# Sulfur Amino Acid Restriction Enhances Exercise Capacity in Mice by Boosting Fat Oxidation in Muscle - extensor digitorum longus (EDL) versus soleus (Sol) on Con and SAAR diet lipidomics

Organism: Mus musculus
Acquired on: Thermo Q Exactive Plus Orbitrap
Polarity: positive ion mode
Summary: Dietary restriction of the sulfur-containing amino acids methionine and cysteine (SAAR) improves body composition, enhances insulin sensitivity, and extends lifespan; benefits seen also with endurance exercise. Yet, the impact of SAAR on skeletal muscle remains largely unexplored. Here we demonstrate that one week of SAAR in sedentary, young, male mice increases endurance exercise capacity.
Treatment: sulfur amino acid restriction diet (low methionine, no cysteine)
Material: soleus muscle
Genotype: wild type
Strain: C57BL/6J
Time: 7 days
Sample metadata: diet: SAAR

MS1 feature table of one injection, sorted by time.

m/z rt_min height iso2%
982.842 18.22 7.0e5 -
940.795 18.22 6.5e5 -
921.751 18.22 4.4e5 -
874.748 18.22 3.8e5 -
800.667 18.24 2.1e6 20
681.418 18.24 1.6e6 27
647.982 18.24 1.2e6 -
528.477 18.24 1.1e6 -
522.560 18.24 8.3e5 -
511.450 18.24 7.8e5 -
875.769 18.24 5.8e5 -
598.555 18.24 4.3e5 -
746.676 18.27 2.7e6 14
820.738 18.27 2.0e6 15
772.635 18.27 8.9e5 -
764.675 18.27 8.4e5 -
669.438 18.27 6.9e5 -
605.623 18.27 6.6e5 -
913.745 18.27 5.5e5 -
377.214 18.27 4.9e5 -
917.719 18.27 4.7e5 -
512.453 18.27 4.5e5 -
603.534 18.27 4.4e5 -
816.754 18.27 3.7e5 -
867.705 18.27 3.6e5 -
808.702 18.27 3.6e5 -
691.014 18.27 3.5e5 -
798.651 18.27 3.3e5 -
419.242 18.27 3.2e5 -
666.686 18.27 3.2e5 -
770.761 18.27 3.1e5 -
708.512 18.27 3.0e5 -
818.720 18.29 1.4e6 -
774.659 18.29 1.3e6 -
646.936 18.29 1.3e6 -
741.598 18.29 1.2e6 -
539.482 18.29 1.2e6 -
730.681 18.29 1.2e6 -
622.649 18.29 8.4e5 -
810.659 18.29 5.3e5 -
399.177 18.29 4.6e5 -
791.732 18.29 4.3e5 -
946.807 18.29 4.2e5 -
767.779 18.29 3.1e5 -
784.728 18.31 1.6e6 -
692.727 18.31 7.1e5 -
845.721 18.31 5.8e5 -
832.700 18.31 5.6e5 -
846.726 18.31 5.3e5 -
542.492 18.31 4.9e5 -
857.758 18.31 4.2e5 -
973.003 18.31 3.3e5 -
627.462 18.34 2.8e6 12
880.759 18.34 2.6e6 -
525.466 18.34 1.9e6 -
698.628 18.34 5.6e5 -
963.905 18.34 5.2e5 -
647.991 18.34 4.7e5 -
880.793 18.34 4.2e5 -
900.765 18.34 3.6e5 -
493.407 18.34 3.4e5 -
923.768 18.34 3.3e5 -
478.388 18.36 2.6e6 -
871.737 18.36 1.3e6 21
932.826 18.36 8.3e5 -
767.615 18.36 6.5e5 -
837.520 18.36 6.2e5 -
743.676 18.36 6.2e5 -
882.764 18.36 4.7e5 -
812.488 18.36 3.0e5 -
790.729 18.38 2.1e6 -
944.827 18.38 1.1e6 -
828.698 18.38 9.9e5 -
727.578 18.38 7.2e5 -
556.529 18.38 6.8e5 -
836.675 18.38 5.7e5 -
939.760 18.38 5.5e5 -
891.568 18.38 4.5e5 -
832.737 18.41 1.7e6 -
844.737 18.41 9.3e5 -
936.765 18.41 5.4e5 -
526.315 18.41 4.1e5 -
911.730 18.41 3.1e5 -
780.649 18.41 3.1e5 -
906.775 18.43 2.9e6 -
801.726 18.43 2.5e6 -
724.644 18.43 2.3e6 12
394.221 18.43 2.0e6 -
478.316 18.43 1.3e6 -
958.842 18.43 1.1e6 -
970.842 18.43 9.7e5 -
972.858 18.43 9.1e5 -
641.302 18.43 8.7e5 -
451.486 18.43 5.5e5 -
938.780 18.43 4.5e5 -
619.638 18.43 4.3e5 -
251.164 18.43 4.0e5 -
255.210 18.43 3.7e5 -
707.746 18.43 3.3e5 -
358.200 18.45 3.1e6 -
812.674 18.45 2.6e6 -
376.211 18.45 1.8e6 -
960.821 18.45 1.7e6 -
418.258 18.45 1.7e6 -
436.269 18.45 1.2e6 -
988.787 18.45 1.0e6 25
901.682 18.45 9.5e5 -
934.841 18.45 7.8e5 -
484.268 18.45 7.0e5 -
300.231 18.45 6.9e5 -
893.721 18.45 6.4e5 -
766.775 18.45 5.7e5 -
314.247 18.45 4.8e5 -
418.221 18.45 4.7e5 -
902.778 18.45 4.6e5 -
907.813 18.45 4.2e5 -
858.719 18.45 3.7e5 -
946.842 18.48 1.0e6 -
832.882 18.48 5.7e5 -
962.781 18.48 3.3e5 -
269.226 18.48 3.2e5 -
858.753 18.50 1.3e6 -
869.799 18.50 8.6e5 -
793.630 18.50 7.2e5 -
818.733 18.50 6.0e5 -
862.692 18.50 5.3e5 -
395.225 18.50 4.1e5 -
984.857 18.50 3.7e5 -
550.591 18.50 3.0e5 -
870.754 18.52 9.0e5 -
654.602 18.52 6.0e5 -
919.738 18.52 5.6e5 -
796.739 18.52 4.6e5 -
833.604 18.52 3.4e5 -
776.676 18.55 3.0e6 17
540.534 18.55 1.0e6 -
782.722 18.55 9.4e5 -
607.493 18.55 7.9e5 -
877.783 18.55 4.1e5 -
908.826 18.55 3.3e5 -
572.539 18.57 2.5e6 -
960.857 18.57 7.9e5 -
465.502 18.57 5.5e5 -
555.512 18.57 5.2e5 -
819.736 18.57 4.0e5 -
939.782 18.57 3.5e5 -
439.377 18.57 3.2e5 -
808.739 18.59 2.5e6 20
598.576 18.59 7.5e5 -
699.534 18.59 6.5e5 -
251.127 18.59 6.3e5 -
833.584 18.59 6.2e5 -
581.549 18.59 5.5e5 -
940.738 18.59 3.7e5 -
808.703 18.59 3.5e5 -
951.881 18.59 3.3e5 -
977.892 18.59 3.2e5 -
395.366 18.59 3.2e5 -
964.908 18.59 3.1e5 -
853.680 18.62 2.7e6 74
713.549 18.62 2.2e6 15
891.696 18.62 2.1e6 23
535.377 18.62 1.8e6 -
920.826 18.62 1.8e6 28
645.487 18.62 1.8e6 -
854.701 18.62 1.6e6 60
603.440 18.62 1.6e6 -
467.315 18.62 1.6e6 -
399.252 18.62 1.3e6 -
509.362 18.62 1.2e6 -
884.712 18.62 1.1e6 -
826.668 18.62 1.1e6 -
523.377 18.62 1.0e6 -
659.503 18.62 1.0e6 -
671.502 18.62 9.7e5 -
441.299 18.62 9.7e5 -
811.916 18.62 9.5e5 -
926.720 18.62 8.1e5 -
918.739 18.62 7.6e5 -
263.127 18.62 6.5e5 -
763.603 18.62 6.4e5 -
968.910 18.62 6.3e5 -
259.241 18.62 5.9e5 -
507.346 18.62 5.8e5 -
373.236 18.62 5.7e5 -
319.190 18.62 4.3e5 -
910.725 18.62 3.9e5 -
381.241 18.62 3.5e5 -
495.346 18.62 3.5e5 -
521.362 18.62 3.2e5 -
257.226 18.62 3.0e5 -
641.478 18.64 3.1e6 -
577.424 18.64 1.3e6 -
455.315 18.64 9.8e5 -
591.440 18.64 9.6e5 -
813.387 18.64 8.9e5 -
331.189 18.64 8.7e5 -
777.615 18.64 8.2e5 -
612.591 18.64 8.0e5 -
823.755 18.64 7.8e5 -
